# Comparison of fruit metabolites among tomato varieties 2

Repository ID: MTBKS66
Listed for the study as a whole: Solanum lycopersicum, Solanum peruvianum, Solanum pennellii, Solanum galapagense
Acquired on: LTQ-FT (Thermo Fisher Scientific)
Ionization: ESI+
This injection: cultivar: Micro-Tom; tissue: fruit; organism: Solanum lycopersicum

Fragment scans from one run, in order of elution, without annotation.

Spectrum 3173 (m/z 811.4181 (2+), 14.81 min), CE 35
736.9322/999
680.2233/379
788.5229/198
666.2601/130
1165.5551/121
722.9651/116
681.0193/96
1164.6245/78
1066.4644/65
1222.4954/61
794.0526/59
737.9023/50
1166.5221/47
727.7902/41
793.2330/40

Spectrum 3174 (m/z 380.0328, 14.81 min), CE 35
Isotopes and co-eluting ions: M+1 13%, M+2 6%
311.9797/999

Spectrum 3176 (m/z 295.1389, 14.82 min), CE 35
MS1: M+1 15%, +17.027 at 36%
249.0768/999
250.0842/765
277.2793/505
278.2696/128
251.1107/118
272.1156/98
263.0540/95
259.2649/65
272.9061/61
263.7692/53
223.1203/50
216.7645/47
163.0693/45
221.1339/44
266.7797/43
200.2011/41

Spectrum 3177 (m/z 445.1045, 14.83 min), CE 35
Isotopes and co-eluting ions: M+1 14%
347.1709/999
303.1455/172

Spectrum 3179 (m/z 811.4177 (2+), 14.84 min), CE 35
736.7756/999
680.2612/506
737.4963/378
788.5283/237
681.0167/205
1165.5676/186
722.7995/158
1164.6597/115
666.1953/114
1066.4253/113
793.7649/108
728.1047/93
1222.5613/87
667.0331/66
1166.5096/52
1065.3707/48
802.0563/40
780.1363/40

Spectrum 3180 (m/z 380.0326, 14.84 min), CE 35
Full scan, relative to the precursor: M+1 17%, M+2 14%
311.9026/999

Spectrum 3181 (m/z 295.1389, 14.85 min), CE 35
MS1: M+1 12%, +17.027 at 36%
249.1725/999
250.1189/884
277.2684/558
278.2335/113
251.0315/74
165.2040/67
286.1989/63
267.1418/58
271.8626/54
163.1642/53
162.0727/47
223.2147/43

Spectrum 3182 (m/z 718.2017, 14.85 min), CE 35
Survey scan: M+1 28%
273.0888/999
434.9741/691
555.9916/528
596.9908/101
417.2169/78
284.1389/75

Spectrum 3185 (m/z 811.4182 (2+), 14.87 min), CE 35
736.9592/999
680.4713/412
788.6071/196
1165.5026/147
666.4155/102
722.8874/96
1164.6492/69
679.8225/64
793.4890/61
1066.5073/57
794.1426/56
1222.5339/51
1166.4963/49
723.6480/46
737.9349/41

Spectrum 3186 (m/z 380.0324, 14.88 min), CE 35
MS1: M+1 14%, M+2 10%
311.9631/999

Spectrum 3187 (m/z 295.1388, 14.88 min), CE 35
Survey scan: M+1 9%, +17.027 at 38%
248.9828/999
250.0907/674
277.1721/362
285.7924/166
265.3083/85
251.2706/73
278.1564/72
267.0475/65
162.9376/50
236.1084/49
279.1164/42

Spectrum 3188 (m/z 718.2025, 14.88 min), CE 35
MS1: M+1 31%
273.0573/999
434.9130/658
555.8503/480
597.0625/99
417.0820/69
284.0764/53

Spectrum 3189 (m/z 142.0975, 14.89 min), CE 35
124.1130/999
97.9947/697
125.0617/104
107.0530/55

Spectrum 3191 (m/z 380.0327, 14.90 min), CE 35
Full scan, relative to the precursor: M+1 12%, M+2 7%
311.9295/999

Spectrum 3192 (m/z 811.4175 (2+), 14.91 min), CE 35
736.7714/999
680.5219/550
737.4636/308
788.5225/247
1165.4507/208
666.2764/145
722.9975/142
1164.4595/100
679.8233/94
1066.6010/89
1222.5181/87
793.9669/76
728.1578/75
1166.4277/74
802.2766/56
793.3339/42
995.4527/40

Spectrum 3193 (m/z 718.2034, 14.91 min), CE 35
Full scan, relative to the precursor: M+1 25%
273.1880/999
434.9256/702
555.8600/580
597.0159/93
417.1259/84
284.1251/54
314.9661/42

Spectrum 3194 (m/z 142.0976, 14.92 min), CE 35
98.0401/999
124.0433/684
60.0178/166
114.0577/153
125.1336/130
96.0175/56
133.0415/47

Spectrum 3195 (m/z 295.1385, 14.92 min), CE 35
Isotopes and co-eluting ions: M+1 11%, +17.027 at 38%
249.0815/999
285.8242/804
277.3286/606
250.0211/225
251.1106/220
279.0619/116
182.1267/82
280.0746/74
129.1020/67
271.7839/43
262.7474/43

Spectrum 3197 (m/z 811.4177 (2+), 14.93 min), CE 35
736.7917/999
680.4793/516
737.4677/361
788.5563/248
1165.5688/176
722.8157/161
666.2296/158
793.6710/112
1222.5201/103
679.8082/94
1066.5125/90
1164.5457/67
1166.4694/45
681.4517/42
667.0490/41
1065.4531/40

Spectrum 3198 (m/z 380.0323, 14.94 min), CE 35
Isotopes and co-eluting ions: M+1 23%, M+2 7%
311.9627/999

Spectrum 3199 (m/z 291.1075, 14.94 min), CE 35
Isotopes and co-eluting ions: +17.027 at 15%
129.0777/999
272.1978/52

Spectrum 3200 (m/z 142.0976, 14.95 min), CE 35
97.9688/999
124.1519/508
114.1001/183
129.9749/109

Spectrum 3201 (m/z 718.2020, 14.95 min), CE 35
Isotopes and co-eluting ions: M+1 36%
273.1317/999
435.0261/694
555.9418/592
417.0256/63
284.1806/59
596.9675/46

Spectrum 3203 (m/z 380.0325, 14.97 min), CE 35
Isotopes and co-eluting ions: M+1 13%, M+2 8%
311.9419/999

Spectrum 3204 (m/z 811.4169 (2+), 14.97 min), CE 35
736.7827/999
680.2123/506
737.4863/339
788.5008/213
680.9109/178
1165.5570/170
666.1691/120
722.7415/108
793.6913/87
1164.6610/84
1066.5045/78
723.5104/72
728.1598/72
1222.5295/71
1166.5511/59
666.9407/58
802.1439/54
1065.4393/42
995.4337/40

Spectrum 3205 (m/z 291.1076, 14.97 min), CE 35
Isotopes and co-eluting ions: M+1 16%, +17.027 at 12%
129.1126/999

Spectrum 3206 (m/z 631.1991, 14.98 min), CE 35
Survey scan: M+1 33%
469.1161/999
307.1759/251
613.1271/46

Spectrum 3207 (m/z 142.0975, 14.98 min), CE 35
98.0495/999
107.1133/281
113.9950/232
125.1507/212
96.0500/155
132.9163/49

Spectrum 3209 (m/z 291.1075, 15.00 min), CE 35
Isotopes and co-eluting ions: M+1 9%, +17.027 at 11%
129.0457/999

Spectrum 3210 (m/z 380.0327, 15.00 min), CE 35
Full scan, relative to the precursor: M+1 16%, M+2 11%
311.8994/999

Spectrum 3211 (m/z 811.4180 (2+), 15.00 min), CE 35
736.9211/999
680.2485/427
788.5015/185
1165.5254/161
680.9572/122
723.0192/112
793.6538/99
666.3116/88
737.9101/69
1164.4949/69
1222.5374/69
1066.4939/60
1166.5071/59
728.4919/42

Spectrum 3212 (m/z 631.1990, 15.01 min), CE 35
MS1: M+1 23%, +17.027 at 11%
469.1337/999
307.2098/250

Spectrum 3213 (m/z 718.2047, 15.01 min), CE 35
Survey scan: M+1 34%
273.1035/999
434.9225/659
555.8732/595
284.1079/82
417.1961/69
596.8948/61
315.1341/45

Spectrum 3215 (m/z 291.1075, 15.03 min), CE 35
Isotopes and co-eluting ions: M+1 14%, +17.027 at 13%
129.0608/999

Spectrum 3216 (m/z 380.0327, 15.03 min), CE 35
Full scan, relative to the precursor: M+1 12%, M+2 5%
311.9170/999

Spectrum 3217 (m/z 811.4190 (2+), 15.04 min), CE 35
737.0152/999
680.4227/478
1165.6119/166
788.3512/155
723.0076/132
666.4908/110
1222.6667/69
794.0055/59
1164.5343/54
1066.4961/49

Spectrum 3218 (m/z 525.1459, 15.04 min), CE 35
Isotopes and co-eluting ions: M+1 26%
363.0396/999
327.0692/163
212.9734/148
231.1210/118

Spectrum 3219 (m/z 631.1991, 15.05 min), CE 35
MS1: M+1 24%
468.9503/999
307.1111/340

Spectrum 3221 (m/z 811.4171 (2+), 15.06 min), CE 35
736.9023/999
680.5413/358
788.4639/227
1165.5151/162
679.9265/158
723.0220/152
666.2495/115
793.9935/103
1164.5254/69
1222.5129/67
1066.5166/66
728.0503/54
793.1523/48
1065.5896/47
737.9709/46
681.4128/40

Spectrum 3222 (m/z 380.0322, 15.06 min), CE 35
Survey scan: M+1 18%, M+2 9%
311.9405/999

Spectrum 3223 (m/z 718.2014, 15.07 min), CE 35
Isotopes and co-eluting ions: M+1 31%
273.1522/999
434.9494/627
556.0131/551
417.0115/67
284.0742/59
596.8522/51

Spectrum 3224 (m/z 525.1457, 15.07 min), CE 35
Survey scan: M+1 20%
363.0182/999
327.1106/211
213.0708/185
230.9089/123
356.9439/59
374.7618/46
253.1578/42

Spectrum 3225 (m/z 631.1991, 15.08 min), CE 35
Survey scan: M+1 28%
469.0854/999
307.1840/279

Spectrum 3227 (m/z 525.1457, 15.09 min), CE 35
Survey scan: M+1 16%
363.0436/999
327.0847/185
231.0470/114
213.1453/77
374.8083/43

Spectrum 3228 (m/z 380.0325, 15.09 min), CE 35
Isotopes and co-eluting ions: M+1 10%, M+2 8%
311.9741/999

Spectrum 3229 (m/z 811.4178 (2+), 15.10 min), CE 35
736.7895/999
680.5991/557
737.4730/333
1165.4911/208
679.8877/190
788.3643/165
666.1495/152
722.9749/142
793.6518/112
1222.5399/87
1164.4716/85
1166.4927/65
789.0698/65
1066.4944/61
666.9051/50
671.6343/44
728.6531/44
727.7650/42
802.1882/40

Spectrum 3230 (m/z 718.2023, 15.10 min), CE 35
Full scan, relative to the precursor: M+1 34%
273.1815/999
435.0304/579
555.9438/465
284.1057/70
596.9423/67
417.0872/66

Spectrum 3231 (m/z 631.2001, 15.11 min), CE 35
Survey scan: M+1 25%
469.0403/999
307.2076/307
599.0929/122
613.2015/74
499.2680/52
289.1208/49
592.0975/48
451.3459/41

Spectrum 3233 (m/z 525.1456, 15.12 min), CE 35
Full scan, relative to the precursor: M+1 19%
363.0621/999
327.0332/185
213.0369/119
230.9233/98

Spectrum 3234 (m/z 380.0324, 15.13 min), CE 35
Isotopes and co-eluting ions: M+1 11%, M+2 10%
311.9592/999

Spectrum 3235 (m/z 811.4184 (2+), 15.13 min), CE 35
736.9232/999
680.2283/445
788.5627/187
1165.5149/137
680.9801/115
722.8453/108
666.1766/106
793.7845/102
1164.5361/66
1166.5471/63
1066.4570/63
1222.5457/56
737.9351/40

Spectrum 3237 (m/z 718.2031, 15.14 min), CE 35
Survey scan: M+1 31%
273.1675/999
435.0204/501
555.9380/462
596.8198/92
284.1197/75
314.8976/54
417.1879/43

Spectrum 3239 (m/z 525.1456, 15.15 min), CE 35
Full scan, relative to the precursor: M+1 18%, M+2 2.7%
363.1011/999
327.0533/191
212.9531/103
230.9778/98
249.0893/41
344.9199/40

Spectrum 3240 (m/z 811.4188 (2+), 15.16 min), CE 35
736.8201/999
680.2406/562
737.5718/261
1165.5095/185
788.3674/161
666.1404/123
681.0949/120
793.5837/112
723.2771/94
1222.4758/71
1066.3032/67
1166.5244/63
1164.4213/62
728.1131/61
789.0875/46

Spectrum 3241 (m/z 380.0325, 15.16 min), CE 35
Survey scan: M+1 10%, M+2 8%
311.9623/999

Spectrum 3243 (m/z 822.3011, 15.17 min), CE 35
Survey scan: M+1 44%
498.1010/999
339.0646/501
804.0740/315
480.1334/264
321.1928/211
663.0004/184
444.0967/105
462.0723/102
660.1378/92
786.1931/64
302.9696/58
642.1877/54
624.1390/45
789.6426/41

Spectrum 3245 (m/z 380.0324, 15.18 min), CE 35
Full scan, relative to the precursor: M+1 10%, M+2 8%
311.9521/999

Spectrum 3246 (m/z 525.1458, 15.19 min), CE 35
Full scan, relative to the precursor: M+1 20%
362.9998/999
327.0421/177
231.0282/132
213.1005/126
357.0211/45
249.0761/43

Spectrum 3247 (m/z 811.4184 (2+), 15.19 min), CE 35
736.9235/999
680.2377/403
788.4896/179
680.9629/138
1165.5229/127
722.8195/123
793.7206/112
666.2000/97
1222.6134/66
1066.5557/66
1164.5270/66
728.0547/56
667.0602/54
737.9615/47

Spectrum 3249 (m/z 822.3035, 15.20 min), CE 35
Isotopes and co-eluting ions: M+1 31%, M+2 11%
498.1246/999
804.1345/332
339.1915/330
480.2337/237
321.1252/197
663.0751/106
444.2172/97
462.1147/71
500.9231/60
660.2041/51
303.1727/46
338.3845/43
